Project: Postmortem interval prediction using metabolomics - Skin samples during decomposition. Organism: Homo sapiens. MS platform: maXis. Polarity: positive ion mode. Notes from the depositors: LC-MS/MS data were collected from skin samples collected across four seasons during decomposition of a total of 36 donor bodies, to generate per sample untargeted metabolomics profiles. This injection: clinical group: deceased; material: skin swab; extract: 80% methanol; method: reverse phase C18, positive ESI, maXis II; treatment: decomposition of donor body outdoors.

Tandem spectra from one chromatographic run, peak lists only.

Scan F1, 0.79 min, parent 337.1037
173.0383;824
181.1444;804
204.9556;902
219.0632;1000
221.0890;843
221.1259;961
237.0667;765
266.9839;941
295.2473;863
303.1572;765

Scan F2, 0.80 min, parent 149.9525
97.9923;231
105.0289;1000
105.9644;574
135.1005;264

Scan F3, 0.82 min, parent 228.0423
105.0216;88
109.0639;95
149.0305;131
149.0629;455
150.0546;108
201.0387;131
211.0959;703
211.1326;90
211.7673;28
228.0433;1000

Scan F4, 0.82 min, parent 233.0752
101.1194;190
188.0708;157
189.9196;171
197.0419;180
233.0750;1000

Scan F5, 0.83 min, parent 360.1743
105.0245;130
106.0252;45
160.0921;53
163.0750;1000
164.0765;141
165.0654;42
277.0039;22
327.2525;40
341.3047;54
343.1497;32

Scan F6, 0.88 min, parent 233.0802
96.9243;831
125.0293;774
197.0493;1000
199.1549;736

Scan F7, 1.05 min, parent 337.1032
335.9258;44
337.0020;88
337.0296;118
337.1079;1000

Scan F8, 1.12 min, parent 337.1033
337.0553;295
337.1076;1000

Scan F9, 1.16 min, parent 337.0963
203.0583;339
309.0592;1000

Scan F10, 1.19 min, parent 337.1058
334.1084;41
337.1050;1000

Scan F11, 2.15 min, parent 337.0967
337.0153;251
337.0499;201
337.0984;1000

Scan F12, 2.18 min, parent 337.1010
303.1293;54
337.1056;1000

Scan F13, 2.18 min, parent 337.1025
335.0198;107
335.1759;125
337.1058;1000

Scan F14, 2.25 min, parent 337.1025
182.2130;56
337.1040;1000

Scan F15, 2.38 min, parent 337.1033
336.1550;40
336.9446;122
337.0517;203
337.1042;1000
337.3742;44

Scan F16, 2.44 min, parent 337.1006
101.0609;162
186.0460;77
218.0689;150
262.0609;73
337.0992;1000

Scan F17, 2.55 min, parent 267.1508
151.0571;865
178.3900;305
203.0937;1000

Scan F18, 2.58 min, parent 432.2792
133.0854;177
177.0994;137
177.1152;119
327.1926;104
371.2109;154
415.1843;158
415.2485;1000
416.1841;192
416.2356;148
416.2674;165

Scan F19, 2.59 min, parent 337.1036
186.0519;92
337.1022;1000

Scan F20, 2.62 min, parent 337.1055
125.0464;886
149.0911;157
178.0540;529
271.1348;557
335.0059;1000

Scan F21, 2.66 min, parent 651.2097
250.0425;57
311.0544;78
337.0242;71
337.1039;1000
338.0959;210
339.0924;107
339.1259;64
475.0726;59
533.1050;49
549.1279;81

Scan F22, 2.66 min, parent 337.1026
181.0830;129
203.0173;86
221.0616;99
253.1791;65
337.1006;1000

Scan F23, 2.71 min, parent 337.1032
161.0580;104
181.8107;39
247.1694;98
271.1360;154
337.0989;1000

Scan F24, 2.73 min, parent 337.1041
191.0197;111
337.1074;1000

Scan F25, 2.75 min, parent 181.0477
144.2208;49
181.0460;1000

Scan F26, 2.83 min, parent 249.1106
107.0478;673
159.0578;473
159.0790;800
174.0649;1000
187.0727;755
204.0576;500
204.0777;800
206.0903;436
221.1181;645
231.0927;473

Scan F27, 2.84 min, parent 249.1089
159.0699;78
160.0830;40
170.0621;40
187.0720;115
189.0906;65
204.0783;47
216.0738;61
219.1122;60
231.0930;52
249.1077;1000

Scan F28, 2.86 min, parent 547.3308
133.0811;354
176.1004;227
177.1160;440
264.0373;195
267.1646;195
327.1151;181
337.0957;1000
338.0921;458
354.1879;209
419.1361;177

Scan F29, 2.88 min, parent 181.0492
153.0572;140
181.0521;1000

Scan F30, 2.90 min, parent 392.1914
189.0476;53
219.0922;69
224.0892;67
260.1492;1000
261.1112;53
261.1461;159
262.1362;63
358.1899;56
386.8201;63
392.1941;698

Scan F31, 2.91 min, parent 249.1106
131.0865;161
159.0808;125
160.0741;133
171.0831;105
179.0578;143
204.0496;145
205.0715;130
216.0710;130
231.0923;110
249.1069;1000

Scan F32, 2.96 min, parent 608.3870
133.0665;223
181.0309;234
221.0790;230
249.0944;219
267.1485;1000
337.1087;566
365.1478;355
366.1362;246
398.2574;270
591.3717;340

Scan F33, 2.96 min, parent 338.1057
186.0509;694
189.0842;796
215.0632;1000
245.1122;714
277.2096;979
305.2119;714

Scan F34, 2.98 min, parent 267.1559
109.0838;26
174.2171;9
175.0487;16
179.0379;14
219.1417;13
249.1175;27
250.0894;21
250.1455;15
267.1559;1000

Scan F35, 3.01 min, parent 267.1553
161.1083;84
174.1094;42
183.0728;52
241.0302;55
267.1547;1000

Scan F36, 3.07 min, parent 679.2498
89.0633;119
163.0732;188
181.0468;149
282.0800;129
337.1006;572
338.0956;186
339.1183;140
365.1334;1000
366.1359;406
457.0726;138

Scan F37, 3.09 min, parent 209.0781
93.0709;694
103.0520;659
105.0321;1000
105.0631;706
106.0418;694
131.0679;777
138.0347;859
149.0488;741
177.0603;765
181.0721;659

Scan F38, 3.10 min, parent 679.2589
177.0712;192
227.0437;186
271.1718;183
337.0669;265
337.1051;590
345.1237;241
365.0435;201
365.0956;424
365.1372;1000
599.2017;209

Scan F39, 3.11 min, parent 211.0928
105.0336;313
149.0607;1000
150.0460;112
150.0700;223
153.0933;228
165.0924;335
167.0765;172
168.0656;185
178.0142;193
181.0553;185

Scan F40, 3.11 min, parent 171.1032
97.0893;205
98.1063;64
101.0579;205
107.0786;182
125.0957;1000
127.0273;121
135.0789;193

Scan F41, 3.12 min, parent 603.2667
105.0276;289
173.0905;309
205.0984;385
240.1419;257
263.0726;382
265.0998;321
345.1892;225
415.1690;1000
416.1700;253
416.2391;237

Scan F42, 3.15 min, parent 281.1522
91.0475;170
107.0496;833
133.0663;587
147.0790;224
149.0823;199
176.0806;177
187.1105;710
259.0974;233
279.2022;256
281.1483;1000

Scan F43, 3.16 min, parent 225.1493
113.0460;63
163.0954;49
171.0693;206
181.1240;166
207.1159;471
207.1326;341
208.1284;318
209.1240;170
225.1532;1000

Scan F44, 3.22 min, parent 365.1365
99.0844;708
181.0952;754
227.1203;646
238.0927;708
241.1206;646
248.1458;862
249.1421;846
259.0865;815
279.1190;785
347.1656;1000

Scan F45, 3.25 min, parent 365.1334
137.0913;117
145.0266;59
151.1070;116
167.1480;73
177.0901;84
248.1295;81
339.2263;75
363.1318;94
363.1800;108
365.1300;1000

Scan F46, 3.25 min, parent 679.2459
234.1317;112
275.1364;112
302.1196;113
337.0676;221
337.1017;709
338.1016;110
365.1347;1000
366.1338;492
367.1975;113
406.1469;161

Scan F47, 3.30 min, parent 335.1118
105.0352;476
149.0592;202
151.0693;176
160.9836;251
178.9992;207
197.0040;309
207.0623;324
230.0690;964
267.0549;1000
285.0601;509

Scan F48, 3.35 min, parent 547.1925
226.1560;49
233.0805;100
249.1151;38
335.1816;47
337.0376;82
337.1036;1000
337.2076;52
338.1062;260
339.0948;52
384.1860;48

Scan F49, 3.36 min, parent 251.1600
109.0642;121
149.0573;85
154.0935;39
194.9902;83
251.1623;1000

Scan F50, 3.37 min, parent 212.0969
105.0352;467
107.0881;115
148.9940;63
149.0611;1000
150.0635;237
175.1425;84
177.0949;85
193.1215;76
193.1539;94
194.1664;97

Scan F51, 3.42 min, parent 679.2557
131.0915;57
183.0691;54
239.1344;65
337.1062;328
338.1169;104
365.1359;1000
366.1430;139
367.1266;132
367.2135;69
480.1708;70

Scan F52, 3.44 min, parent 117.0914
89.0606;189
117.0908;1000

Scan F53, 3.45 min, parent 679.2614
91.0543;114
123.0777;133
161.0554;148
181.0462;133
337.1048;370
338.1093;358
365.0294;224
365.1347;1000
366.1346;185
661.2340;142

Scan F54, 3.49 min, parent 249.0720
209.1377;1000

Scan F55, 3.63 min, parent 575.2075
111.0829;145
195.0622;112
233.0803;103
261.1121;149
337.1046;452
357.9136;103
365.1387;1000
374.1319;105
395.4282;107
575.2144;118

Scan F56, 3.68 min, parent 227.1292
93.0699;268
99.0474;259
105.0377;333
123.0770;285
149.0559;1000
163.1110;662
181.1169;474
191.1359;259
210.1236;298
211.0942;513

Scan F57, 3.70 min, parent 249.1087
125.0915;119
134.0216;139
168.1086;93
197.0140;81
215.0209;79
249.1066;1000

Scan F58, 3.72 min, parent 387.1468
244.0535;926
247.0646;663
248.0879;874
305.0699;1000
319.0342;716
337.0797;674
337.1086;811
354.2808;653
356.7282;705
369.1167;832

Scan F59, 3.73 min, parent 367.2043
163.0700;134
173.1145;116
177.1228;107
198.0843;151
234.0840;116
350.2314;94
351.1962;100
365.1336;1000
365.1842;180
367.2052;205

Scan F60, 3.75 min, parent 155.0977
93.0728;457
95.0850;1000
97.0660;181
109.1021;834
119.0840;275
124.0759;173
127.0453;163
127.1116;184
137.0975;212
138.1037;145
